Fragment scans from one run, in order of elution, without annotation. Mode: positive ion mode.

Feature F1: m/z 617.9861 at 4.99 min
strong (>30%): 244.130 341.184 120.082 147.076
medium (5-30%): 363.180 110.073 419.720 342.184 245.133 266.125 278.153 500.236 395.233 249.099

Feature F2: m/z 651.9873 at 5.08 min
strong (>30%): 428.209 110.069 244.127 212.138 315.154 500.228 226.116 363.175 245.127 266.122 229.151 197.128 120.080 558.276

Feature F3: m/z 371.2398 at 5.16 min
strong (>30%): 371.238
medium (5-30%): 110.072 206.059 273.134 329.195 129.108 235.115 185.070 120.077 331.224 143.117 160.096 102.094 93.048

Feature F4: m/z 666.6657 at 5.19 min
strong (>30%): 341.184 244.129 110.071 342.187 296.161 147.079 235.117 120.081 278.148
medium (5-30%): 129.104 388.174 245.132 493.242 217.110

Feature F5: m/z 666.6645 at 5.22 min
strong (>30%): 341.184 244.131
medium (5-30%): 110.072 120.083 101.070 245.133 147.076 388.170 278.152 285.104 235.121 395.234 155.099 342.184

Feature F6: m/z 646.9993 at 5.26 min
strong (>30%): 428.214 331.162 226.121 120.081 266.126 363.179 110.073 278.151 323.171
medium (5-30%): 296.163 235.120 429.221 367.237 419.724

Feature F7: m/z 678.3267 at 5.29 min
strong (>30%): 183.151 353.126 325.131 211.146 258.052 326.208
medium (5-30%): 326.132 450.183 354.129 240.043 212.149 229.158 184.152 363.179

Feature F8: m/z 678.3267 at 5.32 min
strong (>30%): 325.130 183.151 211.146 353.125
medium (5-30%): 258.053 326.133 326.210 354.130 450.177 116.072 184.155 205.117 120.080 240.042

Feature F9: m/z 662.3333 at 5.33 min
strong (>30%): 341.183 244.131 120.084 278.151
medium (5-30%): 397.168 266.126 296.160 195.112 269.111 485.242 147.077 155.092 245.134 380.174

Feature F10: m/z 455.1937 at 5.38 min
strong (>30%): 280.144 110.072 146.063
medium (5-30%): 185.071 213.070 215.073 395.177 308.140 281.153 120.081 296.143 315.095 172.095 167.061

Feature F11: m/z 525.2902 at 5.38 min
strong (>30%): 525.289
medium (5-30%): 110.071 266.123 129.106 183.154 508.251 244.161 280.142 461.154 293.147 202.041 215.142 235.145 349.203

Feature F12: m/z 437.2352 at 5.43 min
strong (>30%): 437.238
medium (5-30%): 129.104 233.188 136.077 184.074 84.081 84.044 372.210 241.037 268.156 331.166 311.833 175.116 346.192

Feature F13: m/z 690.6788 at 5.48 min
strong (>30%): 428.217 331.161 269.107 115.088 397.163 278.151 395.230 183.152 212.140 323.174 485.729 380.170 226.124 632.819

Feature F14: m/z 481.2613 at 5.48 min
strong (>30%): 481.263
medium (5-30%): 84.079 110.072 155.106 223.156 86.098 252.086 281.147 479.222 182.095 236.082 190.124 209.052 136.082

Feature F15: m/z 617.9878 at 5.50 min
strong (>30%): 244.131 341.184 278.151 363.178 296.160 120.083 155.092 235.119
medium (5-30%): 147.077 110.071 266.124 573.314 226.116 342.185

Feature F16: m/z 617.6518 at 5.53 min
strong (>30%): 244.130 341.183 266.125 120.081 147.080 278.150 110.074
medium (5-30%): 155.100 245.134 195.114 391.170 296.160 249.100 573.316

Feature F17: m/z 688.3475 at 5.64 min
strong (>30%): 335.149 183.150 428.213 363.148 211.144 326.210 268.072
medium (5-30%): 331.162 226.118 235.119 195.115 397.163 395.230 485.245

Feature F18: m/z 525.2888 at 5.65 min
strong (>30%): 525.288
medium (5-30%): 246.030 382.158 266.124 335.029 480.578 405.110 303.070 476.677 120.097 201.066 159.089 110.074 281.040

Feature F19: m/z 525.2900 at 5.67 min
strong (>30%): 525.293
medium (5-30%): 246.028 182.081 248.022 129.106 116.069 110.073 112.086 247.032 198.127 294.118 407.223 136.083 155.103

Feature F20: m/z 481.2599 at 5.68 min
strong (>30%): 481.263
medium (5-30%): 120.080 84.052 138.129 172.099 226.152 210.165 182.094 449.849 259.137 101.070 95.088 84.081 198.906

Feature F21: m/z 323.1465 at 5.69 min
strong (>30%): 323.146
medium (5-30%): 251.127 110.073 271.092 169.141 179.093 70.075 94.046 279.117 130.091 102.055 95.086 104.998 214.111

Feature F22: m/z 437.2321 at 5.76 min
strong (>30%): 437.236
medium (5-30%): 129.110 209.131 136.073 133.034 285.039 129.021 221.114 435.239 86.059 322.160 116.075 237.085 159.081

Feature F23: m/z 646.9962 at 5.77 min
strong (>30%): 428.213 226.120 266.126 235.122 120.081 331.162 278.151 363.176 315.153 573.308 212.142 617.337
medium (5-30%): 296.158 217.085

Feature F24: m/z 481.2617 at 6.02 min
strong (>30%): 481.262
medium (5-30%): 172.097 255.106 415.137 129.108 225.112 101.110 249.109 121.090 305.070 317.853 175.103 203.125 183.099

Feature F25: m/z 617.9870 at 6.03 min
strong (>30%): 244.130 341.182 147.078 278.152 155.092
medium (5-30%): 120.080 181.098 110.072 86.099 395.230 607.838 104.055 301.152 195.115

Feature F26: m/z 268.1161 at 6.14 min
strong (>30%): 158.190 186.225 110.073 176.989 101.063 167.056 153.104 186.110 93.067 145.102 109.102 251.133 147.118 130.085

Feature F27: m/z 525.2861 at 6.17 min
strong (>30%): 525.289
medium (5-30%): 400.202 293.212 167.789 130.089 263.182 246.094 294.948 221.108 349.195 199.136 244.130 424.024 104.055

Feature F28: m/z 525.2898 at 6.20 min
strong (>30%): 525.290
medium (5-30%): 337.108 212.090 130.085 129.104 144.067 457.216 172.097 267.033 229.079 301.183 383.165 329.139 152.079

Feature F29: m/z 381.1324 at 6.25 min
strong (>30%): 381.131
medium (5-30%): 219.175 319.051 379.242 226.131 278.132 331.166 271.121 101.949 141.003 337.209 167.095 189.007 122.099

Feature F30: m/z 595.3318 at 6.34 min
strong (>30%): 335.154 353.164 317.141 595.336
medium (5-30%): 354.169 539.270 318.146 336.156 315.196 316.198 335.208 313.278 319.240 156.077

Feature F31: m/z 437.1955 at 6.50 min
strong (>30%): 437.192 285.124 172.094 354.074 365.848 117.020 212.088 181.128 353.241 272.023 140.065 185.143 357.095 377.254

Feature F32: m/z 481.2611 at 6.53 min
strong (>30%): 481.263
medium (5-30%): 172.097 110.072 248.128 240.134 247.183 287.141 273.138 295.054 197.082 333.095 277.132 109.103 252.130

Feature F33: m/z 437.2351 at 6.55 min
strong (>30%): 437.236
medium (5-30%): 189.026 251.108 271.977 176.930 355.227 140.072 87.047 114.061 213.159 84.079 316.083 344.165 362.892

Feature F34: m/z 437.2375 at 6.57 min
strong (>30%): 437.237
medium (5-30%): 129.105 140.070 126.060 379.199 253.167 116.073 216.173 120.080 100.932 164.927 238.086 141.911 362.188

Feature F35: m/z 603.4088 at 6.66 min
strong (>30%): 603.409
medium (5-30%): 601.266 262.931 345.012 335.258 428.708 351.130 216.150 315.656 561.343 402.146 403.231 213.086 235.005

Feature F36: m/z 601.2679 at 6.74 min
strong (>30%): 601.264
medium (5-30%): 270.988 376.244
weak (<5%): 198.959 501.858 339.290 530.300 293.237 84.083 599.236 367.249 116.076 253.161 136.079

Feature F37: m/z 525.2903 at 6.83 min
strong (>30%): 525.289
medium (5-30%): 273.149 305.205 172.098 221.158 272.713 82.960 334.214 168.091 267.161 403.674 294.068 291.205 483.272

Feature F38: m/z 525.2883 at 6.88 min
strong (>30%): 525.291
medium (5-30%): 172.100 261.245 302.058 91.052 228.241 123.116 212.095 241.044 183.159 352.991 291.338 154.086 257.149

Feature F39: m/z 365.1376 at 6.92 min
strong (>30%): 365.139
medium (5-30%): 79.055 154.992 341.200 216.088 295.095 178.115 191.128 262.792 121.106 264.170 222.008 234.147 306.217

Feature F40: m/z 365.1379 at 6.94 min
strong (>30%): 365.137
medium (5-30%): 105.035 172.099 325.214 84.043 348.357 109.075 299.087 347.176 363.258 281.187 121.088 286.156 197.060

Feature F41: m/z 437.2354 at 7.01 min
strong (>30%): 437.239
medium (5-30%): 207.134 163.073 198.111 140.069 84.085 84.964 208.030 293.166 225.124 202.056 269.130 173.039 186.917

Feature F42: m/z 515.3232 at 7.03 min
strong (>30%): 515.322
medium (5-30%): 234.153 299.176
weak (<5%): 280.155 235.156 353.271 233.190 158.081 235.134 275.155 262.855 353.306 342.153 169.021

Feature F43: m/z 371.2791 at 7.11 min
strong (>30%): 371.279
medium (5-30%): 305.035 227.149 175.161 131.089 317.206 271.968 177.137 183.151 255.033 276.118 131.005 328.239 335.307

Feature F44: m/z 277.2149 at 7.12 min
strong (>30%): 149.025
medium (5-30%): 121.031 150.027 167.040
weak (<5%): 93.072 111.047 130.087 133.104 92.052 121.104 158.091 117.072 172.042 179.103

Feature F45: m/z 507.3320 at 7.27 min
strong (>30%): 507.332
weak (<5%): 381.187 155.069 422.227 220.926 158.086 233.118 110.072 315.237 407.162 421.220 101.067 205.977 238.957

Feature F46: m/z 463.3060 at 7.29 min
strong (>30%): 463.307
medium (5-30%): 186.087 110.071
weak (<5%): 199.097 461.285 156.079 377.192 127.037 142.057 337.159 236.144 211.133 119.089 229.984

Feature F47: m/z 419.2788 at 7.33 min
strong (>30%): 419.279
medium (5-30%): 375.238 293.138 171.110 164.924 351.220 172.079 237.101 333.188 172.099 202.113 286.860 351.153 217.104

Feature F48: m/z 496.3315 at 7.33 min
strong (>30%): 496.332
medium (5-30%): 322.160 172.098 158.967 316.201 276.160 223.070 410.260 389.266 107.967 240.089 268.115 398.147 438.246

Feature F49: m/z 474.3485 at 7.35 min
strong (>30%): 474.354
medium (5-30%): 87.045 233.126 103.046 224.935 472.803 125.916 115.076 166.939 189.976 166.087 167.093 192.100 287.163

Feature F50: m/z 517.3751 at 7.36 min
strong (>30%): 517.374 172.100 301.142 158.084
medium (5-30%): 240.085 293.156 469.834 347.138 133.088 244.174 328.215 396.233 478.869 212.119

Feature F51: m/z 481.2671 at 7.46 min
strong (>30%): 481.265
medium (5-30%): 172.097 343.226 421.261 344.228 126.052 254.106 121.026 210.960 211.075 396.166 409.226 476.732 351.187

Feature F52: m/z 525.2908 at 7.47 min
strong (>30%): 525.291
medium (5-30%): 523.274 301.143 464.794 173.097 186.110 409.234 385.181 495.205 104.109 123.088 159.117 176.084 70.923

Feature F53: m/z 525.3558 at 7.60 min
strong (>30%): 525.355
medium (5-30%): 172.097 254.104 255.155 329.210 85.107 184.885
weak (<5%): 505.339 301.146 447.298 297.248 343.218 211.142 406.850

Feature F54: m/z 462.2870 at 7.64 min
strong (>30%): 462.287 181.125 350.162 402.262 208.135
medium (5-30%): 290.140 230.115 226.144 403.267 351.166 207.064 178.054 460.294 163.113

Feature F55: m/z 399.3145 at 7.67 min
strong (>30%): 399.311
medium (5-30%): 397.237 397.347 143.075 118.985 217.093 135.123 120.089 126.904 158.009 342.109 207.183 249.164 300.099

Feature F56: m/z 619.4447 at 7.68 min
strong (>30%): 619.445
medium (5-30%): 415.960
weak (<5%): 173.142 87.044 558.014 182.117 126.045 135.121 147.079 321.237 323.146 578.799 557.808 167.086

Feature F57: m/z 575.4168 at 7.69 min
strong (>30%): 575.418
weak (<5%): 173.080 295.093 173.134 295.155 328.965 464.222 149.127 116.078 446.083 376.681 571.121 277.215 343.161

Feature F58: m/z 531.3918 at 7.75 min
strong (>30%): 531.392
medium (5-30%): 303.232 184.891 315.207 120.991 234.051
weak (<5%): 166.126 275.142 263.136 514.195 161.004 134.106 155.072 180.124

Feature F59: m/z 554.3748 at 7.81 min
strong (>30%): 554.378
medium (5-30%): 262.146 290.139 172.099 244.135
weak (<5%): 529.367 117.091 313.261 469.358 184.891 235.171 505.339 128.071 389.258

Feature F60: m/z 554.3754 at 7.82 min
strong (>30%): 554.377
weak (<5%): 251.170 216.141 244.140 313.197 262.141 529.379 505.347 305.174 309.151 232.133 447.293 158.086 314.208

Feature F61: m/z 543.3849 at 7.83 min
strong (>30%): 389.255 447.295 371.246 313.205 117.094 505.341
medium (5-30%): 503.323 390.259 115.076 504.327 331.216 301.148 233.175 379.113

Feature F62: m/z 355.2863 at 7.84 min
strong (>30%): 355.285
medium (5-30%): 183.104 107.050 208.198 97.045 269.158 95.089 159.120 202.009 286.995 141.056 213.120 252.002 91.054

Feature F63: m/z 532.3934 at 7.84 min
strong (>30%): 532.393 172.100
medium (5-30%): 99.083 184.887 88.045 165.089 377.458 117.095 126.032 87.048 341.209 118.094 322.251 79.066

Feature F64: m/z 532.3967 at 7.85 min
strong (>30%): 172.100 532.396 186.115 115.077 87.044 281.146 99.083 101.098 100.100 195.151 173.107 349.216 217.111 234.103

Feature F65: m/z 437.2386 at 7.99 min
strong (>30%): 437.240
medium (5-30%): 327.165 264.172 81.073 236.181 363.941 168.074 184.893 142.125 265.093 269.122 255.187 373.095 140.069

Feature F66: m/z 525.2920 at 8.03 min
strong (>30%): 525.293
medium (5-30%): 86.067 151.119 368.797 343.264 305.822 375.448 460.263 196.874 464.224 305.251 158.960 291.213 302.186

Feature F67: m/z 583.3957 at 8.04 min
strong (>30%): 583.396
medium (5-30%): 325.208 331.218 525.291 563.373 291.172 447.304 92.045
weak (<5%): 121.105 347.031 257.102 562.639 158.086 272.146

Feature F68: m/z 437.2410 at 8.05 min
strong (>30%): 437.240
medium (5-30%): 150.063 95.087 379.110 435.311 105.032 172.097 391.284 137.104 192.870 213.915 346.231 403.812 129.126

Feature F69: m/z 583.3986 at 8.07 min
strong (>30%): 583.398
weak (<5%): 117.092 581.350 389.257 447.297 133.088 371.233 87.051 175.135 301.143 121.109 191.061 269.866 448.296

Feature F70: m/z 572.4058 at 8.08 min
strong (>30%): 447.296 389.253 313.201 569.317 331.211 117.094 506.339 570.317 390.256 563.373 505.341
medium (5-30%): 487.328 448.300 184.896

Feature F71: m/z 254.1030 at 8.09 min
strong (>30%): 120.083 87.047 134.102 172.100 101.059 196.114
medium (5-30%): 108.091 186.114 135.114 157.073 84.941 155.062 107.093 168.090

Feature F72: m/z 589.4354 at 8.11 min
strong (>30%): 589.435
medium (5-30%): 334.218 283.265 89.061 172.098 269.947 346.155 215.039 550.252 452.331 232.121 349.324 478.184 271.154

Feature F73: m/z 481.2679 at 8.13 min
strong (>30%): 481.267
medium (5-30%): 172.100 353.274 461.436 229.156 184.887 158.090 340.879 240.912 437.198 99.049 363.156 190.926 257.112

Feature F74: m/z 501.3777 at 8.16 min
strong (>30%): 501.382
medium (5-30%): 158.967
weak (<5%): 394.330 355.241 248.246 158.081 221.047 397.070 176.045 189.985 459.326 80.949 198.151 226.950

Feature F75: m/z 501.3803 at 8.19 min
strong (>30%): 501.379
medium (5-30%): 186.117 184.892 283.267 172.098 201.137 143.035 141.087 170.088 499.263 183.119 212.102 180.060 212.068

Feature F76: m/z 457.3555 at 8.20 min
strong (>30%): 457.353
medium (5-30%): 285.116 184.894 172.099 130.926 154.133 157.096 254.289 251.240 272.212 176.982 206.132 261.160 283.263

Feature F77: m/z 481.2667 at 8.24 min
strong (>30%): 481.265
medium (5-30%): 172.100 184.893 80.949 128.959 229.063 91.056 199.036 261.217 297.952 198.075 343.216 345.230 283.277

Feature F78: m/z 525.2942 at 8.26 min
strong (>30%): 525.292
medium (5-30%): 523.323 184.097 90.984 522.605 283.273 152.140 523.274 250.103 244.187 187.035 96.092 327.176 355.237

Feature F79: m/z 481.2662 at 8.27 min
strong (>30%): 481.268
medium (5-30%): 172.102 283.264 425.244 343.232 102.974 279.804
weak (<5%): 159.037 337.182 125.025 224.075 398.049 128.952 166.049

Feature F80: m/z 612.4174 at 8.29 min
strong (>30%): 612.417
medium (5-30%): 117.093 447.298
weak (<5%): 301.140 559.467 148.061 157.130 333.313 175.136 184.920 333.277 340.208 369.987 174.059

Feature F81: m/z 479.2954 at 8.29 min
strong (>30%): 172.100 184.888 477.328 237.051 283.270 479.299 431.316 347.798 171.012 140.066 117.089 95.091 198.996 315.238

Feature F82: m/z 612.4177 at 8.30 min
strong (>30%): 612.419
weak (<5%): 505.345 448.296 117.093 447.302 563.379 563.041 155.069 313.198 610.371 177.133 554.419 184.891 357.252

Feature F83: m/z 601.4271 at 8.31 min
strong (>30%): 267.126 447.296 390.256 117.092 505.344 323.190 415.181 389.255 163.113 331.212 197.115 563.382
medium (5-30%): 371.241 101.057

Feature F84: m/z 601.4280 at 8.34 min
strong (>30%): 117.092 389.254 505.344 563.377 447.298 313.204 115.081 564.381 267.126 163.113 448.304 323.193 331.209
medium (5-30%): 239.094

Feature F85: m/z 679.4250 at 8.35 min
strong (>30%): 679.428
medium (5-30%): 677.450 677.409 245.052 325.209 337.095 489.931 319.285 301.213 502.185 151.149 465.190 321.185 676.929

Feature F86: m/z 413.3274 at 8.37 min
strong (>30%): 413.328
medium (5-30%): 154.051 411.480 162.074 105.073 172.062 102.057 139.073 123.121 194.084 126.070 174.936 194.018 109.023

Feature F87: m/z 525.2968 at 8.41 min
strong (>30%): 525.296
medium (5-30%): 184.894 257.170 385.273 523.612 147.081 358.272 405.950 390.731 359.078 297.345 367.927 184.867 523.336

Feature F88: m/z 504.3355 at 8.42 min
strong (>30%): 504.333 392.210
medium (5-30%): 252.882 236.134 444.308 184.889 501.382 417.347 173.080 91.058 127.039 429.001 140.027 242.867

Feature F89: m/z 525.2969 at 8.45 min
strong (>30%): 525.295
medium (5-30%): 185.893 174.077 381.338 172.099 287.205 72.061 184.892 212.095 198.080 285.258 156.974 261.909 523.292

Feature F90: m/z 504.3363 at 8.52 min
strong (>30%): 504.336 444.317
medium (5-30%): 236.131 163.114 392.208 254.140 184.890 332.188 445.315 208.136 162.130 502.319 107.052 218.126

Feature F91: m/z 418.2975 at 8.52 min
strong (>30%): 418.298
medium (5-30%): 306.174 153.056 349.180 171.141 235.987 307.166 149.132 216.099 185.887 252.136 213.013 241.074 243.130

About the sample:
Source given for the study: environmental samples
Acquired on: maXis
Preparation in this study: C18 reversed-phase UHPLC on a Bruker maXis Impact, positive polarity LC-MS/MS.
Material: bacterial isolate
Setting: cave
Dataset: Cave Bacteria Metabolic Profiling
